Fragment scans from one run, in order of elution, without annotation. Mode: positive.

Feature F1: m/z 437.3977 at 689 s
435.401 100
435.339 77
435.293 54
434.393 70
402.866 47
367.275 49
321.942 57
320.937 93
315.262 81
285.158 46
259.099 49
253.932 46
252.947 67
243.176 78
227.253 58
185.937 65
165.055 52
158.996 49
155.103 56
133.116 58

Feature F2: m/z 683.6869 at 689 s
681.573 64
680.578 43
622.388 37
619.561 40
617.651 36
616.711 34
613.494 44
553.452 36
546.573 32
523.716 36
494.700 56
490.988 34
477.191 33
417.325 39
402.031 38
381.386 34
340.079 34
301.255 36
285.128 41
266.029 37
253.074 34
252.928 46
240.016 33
227.006 100
215.143 39
173.121 39
160.006 35
90.994 36

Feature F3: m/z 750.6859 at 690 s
748.938 4
747.928 5
712.725 29
711.723 51
710.726 49
709.722 100
693.685 6

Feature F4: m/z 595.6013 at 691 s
593.914 58
593.841 29
593.793 52
593.656 41
593.550 39
592.623 34
558.829 29
555.713 29
554.734 31
553.714 88
525.539 82
512.520 27
469.572 29
393.095 30
389.032 43
363.100 44
336.419 29
295.078 32
269.304 30
267.104 27
266.086 35
259.052 43
254.006 28
227.063 100
201.173 30
186.185 30
184.979 28
159.039 56

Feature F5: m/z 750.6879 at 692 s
747.936 4
712.727 16
711.724 49
710.727 50
709.724 100
693.682 4

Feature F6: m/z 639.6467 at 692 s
637.959 42
637.837 37
637.622 35
637.234 45
625.173 39
607.621 59
576.837 40
570.593 39
569.646 53
477.428 39
470.141 34
441.525 52
437.157 37
406.117 35
402.116 42
375.382 41
365.352 36
364.105 36
363.105 82
355.253 34
266.088 48
244.056 37
243.239 46
233.092 35
227.060 34
159.041 100
137.172 42
122.154 42

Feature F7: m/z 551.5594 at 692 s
549.665 9
549.589 18
549.551 11
549.122 11
545.960 9
543.651 13
540.639 12
535.776 10
509.793 14
508.792 100
508.692 9
503.488 10
492.802 9
483.444 10
481.497 36
464.746 15
425.421 9
413.385 8
299.072 12
287.288 11
266.094 8
227.059 20
171.141 15
156.114 11
133.150 11
127.091 11
117.145 9
94.114 12

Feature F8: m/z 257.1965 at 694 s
255.235 100
255.213 84
189.179 86
187.156 100
186.979 100
185.127 84
148.167 95

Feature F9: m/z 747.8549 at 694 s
712.727 7
711.723 30
710.727 43
709.723 100
693.684 7

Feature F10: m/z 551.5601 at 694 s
551.559 9
549.518 10
519.369 10
509.869 8
509.791 17
508.789 100
508.522 9
506.818 8
488.050 10
484.503 9
481.493 16
467.417 8
437.156 8
425.411 8
416.012 9
363.095 8
355.084 9
345.176 11
287.291 10
276.789 9
247.175 8
243.242 12
227.057 11
189.102 8
177.198 8
171.149 8
159.042 16
130.052 8

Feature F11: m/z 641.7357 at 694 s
639.923 5
639.830 6
639.716 100
639.330 4
639.099 6
638.923 5
638.530 4
619.715 4
607.095 4
575.651 4
571.599 5
553.569 4
540.476 4
505.206 5
473.136 4
448.127 4
432.053 4
421.314 5
379.094 5
302.354 5
287.292 6
244.246 4
243.049 4
233.089 6
210.141 4
171.141 4
130.047 4
122.155 5

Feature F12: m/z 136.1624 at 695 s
134.158 7
134.137 10
122.146 34
121.145 100
120.137 10
118.122 25
109.122 10
108.121 15
107.124 27
106.115 22
104.106 9

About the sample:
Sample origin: Cyanobacteria
MS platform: maXis
Preparation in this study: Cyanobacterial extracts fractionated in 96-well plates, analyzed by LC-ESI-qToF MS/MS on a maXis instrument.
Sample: method: LC-ESI-qToF MS/MS, maXis
Study: Cyanobacteria
